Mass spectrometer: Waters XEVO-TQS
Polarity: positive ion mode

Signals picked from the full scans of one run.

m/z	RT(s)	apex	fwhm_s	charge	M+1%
304.371	911	1.2e8	16	-	-
303.923	911	1.2e8	13	-	-
333.303	911	1.2e8	13	-	-
333.111	911	1.2e8	13	-	-
333.239	911	1.2e8	13	-	-
333.175	911	1.1e8	16	-	-
303.859	911	1.1e8	13	-	-
333.047	911	1.1e8	16	-	-
333.367	911	1.0e8	22	-	-
332.983	911	1.0e8	17	-	-
304.435	911	1.0e8	13	-	-
332.919	911	1.0e8	13	-	-
303.795	911	9.0e7	13	-	-
332.855	911	8.8e7	17	-	-
333.431	911	8.4e7	17	-	-
332.791	911	8.0e7	17	-	-
332.663	911	7.8e7	17	-	-
332.727	911	7.7e7	20	-	-
304.499	911	7.5e7	13	-	-
333.495	911	7.3e7	16	-	-
303.731	911	6.4e7	13	-	-
331.639	911	5.8e7	17	-	-
333.559	911	4.8e7	16	-	-
304.563	911	4.4e7	13	-	-
303.667	911	4.0e7	9	-	-
305.076	911	3.5e7	9	-	-
305.140	911	3.5e7	9	-	-
305.332	911	3.4e7	9	-	-
305.204	911	3.3e7	13	-	-
305.011	911	3.3e7	13	-	-
304.883	911	3.0e7	16	-	-
305.268	911	2.9e7	13	-	-
304.948	911	2.9e7	13	-	-
305.396	911	2.8e7	9	-	-
304.627	911	2.5e7	9	-	-
304.819	911	2.4e7	13	-	-
304.755	911	2.4e7	19	-	-
305.460	911	2.4e7	9	-	-
333.623	911	2.3e7	16	-	-
304.691	911	1.9e7	13	-	-
334.007	911	1.6e7	22	-	-
334.071	911	1.6e7	13	-	-
334.135	911	1.5e7	16	-	-
334.199	911	1.4e7	17	-	-
303.603	911	1.4e7	9	-	-
333.687	911	1.4e7	17	-	-
305.524	911	1.3e7	13	-	-
334.455	911	1.3e7	13	-	-
334.327	911	1.1e7	13	-	-
333.815	911	1.0e7	17	-	-
305.588	911	1.0e7	9	-	-
117.851	911	1.0e7	39	-	-
334.519	911	9.0e6	17	-	-
345.977	911	8.2e6	13	-	-
346.041	911	8.0e6	19	-	-
346.169	911	7.7e6	9	-	-
345.913	911	7.4e6	16	-	-
345.849	911	6.9e6	9	-	-
346.105	911	6.7e6	19	-	-
346.233	911	6.7e6	19	-	-
346.425	911	6.3e6	13	-	-
118.299	911	6.2e6	49	-	-
305.652	911	5.9e6	9	-	-
346.297	911	5.9e6	19	-	-
334.583	911	5.8e6	17	-	-
179.171	911	5.7e6	39	-	-
348.217	911	5.6e6	9	-	-
348.089	911	5.6e6	9	-	-
117.595	911	5.5e6	39	-	-
348.153	911	5.2e6	19	-	-
178.915	911	5.2e6	30	-	-
348.025	911	5.1e6	13	-	-
306.292	911	5.1e6	13	-	-
306.228	911	4.7e6	9	-	-
331.767	914	1.3e8	23	-	-
331.831	914	1.3e8	26	-	-
331.959	914	1.3e8	30	-	-
332.023	914	1.3e8	30	-	-
332.087	914	1.3e8	30	-	-
332.151	914	1.3e8	30	-	-
332.279	914	1.3e8	30	-	-
332.343	914	1.3e8	30	-	-
332.407	914	1.3e8	30	-	-
332.471	914	1.3e8	23	-	-
332.535	914	1.3e8	17	-	-
332.215	914	1.3e8	30	-	-
331.895	914	1.3e8	26	-	-
360.251	914	7.8e7	17	-	-
360.315	914	7.5e7	17	-	-
360.187	914	7.4e7	17	-	-
360.123	914	7.4e7	17	-	-
360.059	914	7.1e7	17	-	-
359.995	914	7.1e7	17	-	-
360.379	914	6.9e7	17	-	-
359.931	914	6.6e7	17	-	-
360.443	914	6.1e7	17	-	-
359.867	914	5.8e7	17	-	-
360.507	914	4.9e7	17	-	-
359.803	914	4.9e7	17	-	-
359.739	914	3.2e7	17	-	-
360.571	914	3.2e7	17	-	-
361.019	914	2.2e7	17	-	-
361.147	914	2.1e7	17	-	-
361.083	914	2.1e7	20	-	-
360.955	914	2.0e7	17	-	-
361.275	914	2.0e7	20	-	-
361.403	914	2.0e7	17	-	-
359.675	914	2.0e7	17	-	-
360.635	914	2.0e7	23	-	-
361.211	914	1.9e7	20	-	-
361.339	914	1.9e7	17	-	-
361.467	914	1.8e7	14	-	-
360.891	914	1.7e7	20	-	-
360.827	914	1.7e7	20	-	-
361.531	914	1.7e7	13	-	-
360.699	914	1.5e7	20	-	-
360.763	914	1.5e7	20	-	-
334.263	914	1.3e7	17	-	-
333.943	914	1.1e7	17	-	-
333.751	914	1.1e7	13	-	-
117.979	914	1.1e7	49	-	-
334.391	914	1.1e7	17	-	-
333.879	914	1.1e7	13	-	-
117.915	914	1.0e7	42	-	-
117.787	914	8.7e6	52	-	-
361.595	914	8.6e6	23	-	-
118.171	914	8.1e6	61	-	-
178.787	914	6.8e6	20	-	-
178.979	914	6.8e6	26	-	-
178.851	914	6.1e6	36	-	-
179.043	914	5.5e6	39	-	-
178.723	914	5.4e6	36	-	-
179.235	914	5.3e6	20	-	-
179.107	914	5.2e6	30	-	-
118.107	918	1.2e7	45	-	-
118.043	918	1.0e7	52	-	-
117.723	918	8.0e6	39	-	-
117.659	918	6.7e6	39	-	-
721.193	921	9.8e6	11	-	-
721.129	921	9.7e6	11	-	-
721.321	921	9.7e6	11	-	-
721.065	921	9.4e6	14	-	-
720.937	921	9.3e6	11	-	-
720.873	921	8.4e6	11	-	-
721.257	921	8.0e6	17	-	-
721.001	921	8.0e6	14	-	-
721.449	921	7.5e6	17	-	-
182.116	921	6.1e6	14	-	-
721.577	921	6.1e6	11	-	-
721.513	921	6.1e6	14	-	-
182.052	921	6.1e6	11	-	-
181.988	921	6.0e6	17	-	-
720.809	921	5.7e6	17	-	-
721.961	921	5.6e6	11	-	-
722.282	921	5.2e6	11	-	-
721.833	921	4.9e6	11	-	-
721.385	925	9.4e6	14	-	-
722.217	925	4.9e6	17	-	-
810.421	985	5.7e6	19	-	-
336.696	985	5.0e6	142	-	-
810.549	985	4.8e6	28	-	-
810.293	985	4.7e6	22	-	-
338.040	991	6.2e6	47	-	-
824.439	991	6.2e6	28	-	-
336.824	991	6.0e6	282	-	-
824.247	991	6.0e6	22	-	-
336.888	991	5.7e6	247	-	-
824.631	991	5.4e6	22	-	-
824.695	991	5.2e6	32	-	-
118.043	991	4.8e6	89	-	-
824.375	991	4.7e6	28	-	-
117.851	991	4.7e6	95	-	-
336.952	995	6.9e6	139	-	-
824.503	995	6.5e6	19	-	-
824.311	995	6.3e6	22	-	-
337.976	995	5.0e6	89	-	-
824.183	995	4.8e6	22	-	-
337.016	998	6.4e6	307	-	-
337.080	998	6.1e6	237	-	-
358.650	998	4.7e6	47	-	-
336.760	1007	6.5e6	247	-	-
337.272	1007	5.3e6	142	-	-
157.792	1007	5.2e6	101	-	-
157.664	1007	4.7e6	82	-	-
336.632	1010	4.8e6	92	-	-
364.219	1026	5.8e6	19	-	-
337.208	1029	5.2e6	240	-	-
363.963	1048	5.6e6	291	-	-
163.233	1058	5.0e6	44	-	-
114.075	1058	4.7e6	47	-	-
304.755	1061	4.8e6	202	-	-
304.627	1064	4.9e6	161	-	-
251.821	1064	4.7e6	25	-	-
182.948	1080	5.2e6	35	-	-
145.247	1083	5.3e6	92	-	-
59.028	1083	4.7e6	60	-	-
132.317	1086	7.0e6	253	-	-
333.687	1086	4.7e6	22	-	-
269.231	1086	4.7e6	47	-	-
132.253	1090	9.7e6	199	-	-
60.180	1090	6.2e6	161	-	-
304.883	1093	7.0e6	209	-	-
192.933	1093	4.9e6	32	-	-
124.892	1096	1.1e7	329	-	-
274.736	1096	7.1e6	240	-	-
167.074	1096	4.7e6	51	-	-
131.997	1099	1.0e7	259	-	-
59.988	1099	6.8e6	253	-	-
181.668	1099	4.9e6	123	-	-
131.869	1105	1.1e7	199	-	-
152.864	1108	5.3e6	73	-	-
135.710	1112	1.6e7	171	-	-
132.125	1112	1.1e7	237	-	-
131.741	1112	9.2e6	202	-	-
183.012	1112	4.7e6	133	-	-
337.144	1115	5.9e6	240	-	-
201.766	1115	5.8e6	60	-	-
59.732	1115	5.5e6	250	-	-
124.700	1118	7.4e6	320	-	-
60.116	1118	6.1e6	263	-	-
274.544	1118	5.1e6	212	-	-
131.677	1121	7.9e6	190	-	-
136.094	1124	1.7e7	199	-	-
135.902	1124	1.6e7	183	-	-
135.646	1124	1.5e7	152	-	-
135.582	1124	1.0e7	206	-	-
125.276	1124	8.0e6	313	-	-
275.248	1124	5.7e6	282	-	-
364.091	1124	5.5e6	256	-	-
195.045	1124	5.4e6	89	-	-
60.244	1124	5.2e6	82	-	-
135.838	1127	1.8e7	174	-	-
131.805	1127	9.6e6	266	-	-
278.704	1127	6.6e6	389	-	-
59.924	1127	6.5e6	275	-	-
274.608	1127	6.1e6	288	-	-
131.613	1127	6.1e6	209	-	-
136.286	1131	1.1e7	177	-	-
278.640	1131	6.1e6	332	-	-
223.977	1131	5.1e6	117	-	-
146.591	1131	4.8e6	164	-	-
165.089	1134	5.3e6	47	-	-
136.158	1137	1.6e7	193	-	-
346.297	1137	5.6e6	304	-	-
364.219	1137	4.9e6	108	-	-
212.135	1137	4.7e6	19	-	-
135.966	1140	1.8e7	165	-	-
135.774	1140	1.5e7	218	-	-
132.061	1140	1.1e7	244	-	-
124.956	1140	1.0e7	354	-	-
136.222	1143	1.3e7	183	-	-
124.764	1143	8.2e6	364	-	-
242.667	1143	6.5e6	250	-	-
166.690	1143	5.2e6	22	-	-
255.917	1143	5.2e6	25	-	-
190.821	1143	5.0e6	32	-	-
364.027	1143	5.0e6	329	-	-
136.030	1146	1.7e7	199	-	-
225.577	1146	7.6e6	370	-	-
124.636	1146	6.4e6	316	-	-
336.696	1146	5.0e6	47	-	-
304.627	1146	4.8e6	47	-	-
275.056	1150	6.5e6	345	-	-
150.367	1150	4.8e6	152	-	-
149.087	1150	4.8e6	70	-	-
226.025	1153	1.5e7	373	-	-
278.576	1153	6.1e6	320	-	-
135.518	1153	5.9e6	149	-	-
209.767	1153	5.2e6	104	-	-
125.148	1156	1.0e7	392	-	-
125.212	1156	9.9e6	376	-	-
209.895	1156	5.7e6	202	-	-
166.882	1156	5.3e6	70	-	-
274.864	1159	7.2e6	304	-	-
243.179	1159	7.2e6	339	-	-
149.599	1159	6.2e6	348	-	-
131.933	1162	1.1e7	244	-	-
345.593	1162	7.0e6	253	-	-
345.657	1162	6.9e6	361	-	-
242.603	1162	5.6e6	221	-	-
279.792	1162	4.7e6	54	-	-
275.952	1162	4.7e6	76	-	-
150.239	1165	9.3e6	259	-	-
136.350	1165	6.9e6	190	-	-
182.244	1165	5.3e6	196	-	-
150.816	1165	5.1e6	35	-	-
124.188	1169	1.7e7	437	-	-
132.189	1169	1.1e7	253	-	-
150.175	1169	8.8e6	380	-	-
338.296	1169	8.7e6	28	-	-
338.104	1169	8.6e6	38	-	-
338.168	1169	8.3e6	47	-	-
337.976	1169	7.6e6	51	-	-
227.946	1169	5.3e6	35	-	-
337.720	1169	4.9e6	19	-	-
123.740	1172	1.5e7	424	-	-
338.040	1172	9.6e6	35	-	-
125.084	1172	9.3e6	367	-	-
125.020	1172	9.1e6	402	-	-
337.912	1172	8.6e6	38	-	-
338.232	1172	8.2e6	44	-	-
338.360	1172	7.4e6	47	-	-
60.052	1172	7.0e6	304	-	-
59.860	1172	6.6e6	228	-	-
312.756	1172	5.3e6	35	-	-
125.980	1172	5.2e6	158	-	-
276.144	1172	4.9e6	196	-	-
312.884	1172	4.9e6	136	-	-
338.488	1172	4.8e6	19	-	-
280.112	1172	4.8e6	38	-	-
210.215	1172	4.7e6	35	-	-
337.848	1175	7.2e6	63	-	-
274.672	1175	6.3e6	383	-	-
337.784	1175	5.9e6	41	-	-
202.278	1175	4.9e6	22	-	-
147.167	1175	4.7e6	139	-	-
242.795	1178	7.1e6	392	-	-
164.705	1178	5.5e6	44	-	-
165.601	1178	5.2e6	212	-	-
183.780	1178	4.9e6	35	-	-
125.340	1178	4.9e6	51	-	-
126.108	1178	4.8e6	183	-	-
209.703	1178	4.7e6	19	-	-
295.090	1178	4.7e6	89	-	-
243.244	1181	7.6e6	288	-	-
279.280	1181	6.4e6	228	-	-
166.242	1181	5.3e6	32	-	-
126.876	1181	4.9e6	76	-	-
123.932	1184	1.6e7	437	-	-
150.303	1184	7.6e6	253	-	-
243.308	1184	6.0e6	231	-	-
195.045	1184	4.7e6	32	-	-
123.804	1188	1.7e7	446	-	-
124.252	1188	1.4e7	392	-	-
123.676	1188	1.3e7	437	-	-
242.987	1188	8.1e6	339	-	-
182.308	1188	5.4e6	28	-	-
242.859	1191	8.8e6	329	-	-
274.992	1191	7.0e6	380	-	-
226.921	1191	5.2e6	95	-	-
211.879	1191	5.2e6	63	-	-
354.106	1191	5.2e6	101	-	-
225.833	1194	1.3e7	367	-	-
150.111	1194	9.8e6	285	-	-
275.120	1194	7.0e6	351	-	-
113.819	1194	5.2e6	38	-	-
127.068	1194	4.8e6	63	-	-
313.269	1194	4.7e6	38	-	-
223.849	1194	4.7e6	51	-	-
346.169	1197	7.9e6	421	-	-
145.823	1197	5.9e6	161	-	-
226.409	1197	5.1e6	66	-	-
226.217	1200	1.3e7	386	-	-
149.727	1200	8.0e6	380	-	-
223.785	1200	4.7e6	19	-	-
274.928	1203	7.0e6	392	-	-
363.899	1203	5.5e6	240	-	-
363.835	1203	5.2e6	250	-	-
209.831	1203	4.7e6	177	-	-
97.753	1207	5.1e6	60	-	-
279.216	1210	7.1e6	465	-	-
211.239	1210	5.6e6	38	-	-
313.077	1210	5.0e6	92	-	-
243.051	1213	8.3e6	291	-	-
127.132	1213	4.8e6	165	-	-
226.089	1216	1.3e7	370	-	-
207.079	1216	5.3e6	206	-	-
164.897	1216	5.2e6	57	-	-
194.981	1216	4.9e6	104	-	-
166.946	1216	4.8e6	180	-	-
155.232	1219	6.8e6	288	-	-
275.184	1219	6.7e6	285	-	-
60.180	1219	5.2e6	28	-	-
294.898	1219	4.9e6	79	-	-
313.141	1219	4.8e6	206	-	-
304.883	1219	4.8e6	38	-	-
165.665	1222	6.6e6	389	-	-
185.060	1222	5.6e6	73	-	-
165.089	1222	5.1e6	73	-	-
124.828	1226	8.9e6	427	-	-
226.345	1226	8.2e6	304	-	-
146.079	1226	6.5e6	161	-	-
305.076	1226	5.3e6	41	-	-
146.015	1226	5.1e6	101	-	-
126.172	1226	5.1e6	41	-	-
206.887	1226	4.9e6	16	-	-
243.372	1226	4.8e6	47	-	-
294.962	1226	4.8e6	111	-	-
312.821	1229	5.9e6	108	-	-
313.205	1229	5.1e6	161	-	-
121.564	1232	4.9e6	60	-	-
304.819	1232	4.8e6	38	-	-
279.984	1232	4.7e6	98	-	-
207.015	1235	5.0e6	79	-	-
364.155	1235	5.0e6	266	-	-
111.002	1235	4.7e6	38	-	-
314.101	1235	4.7e6	73	-	-
274.800	1238	7.2e6	297	-	-
274.544	1238	5.6e6	28	-	-
225.513	1238	5.4e6	234	-	-
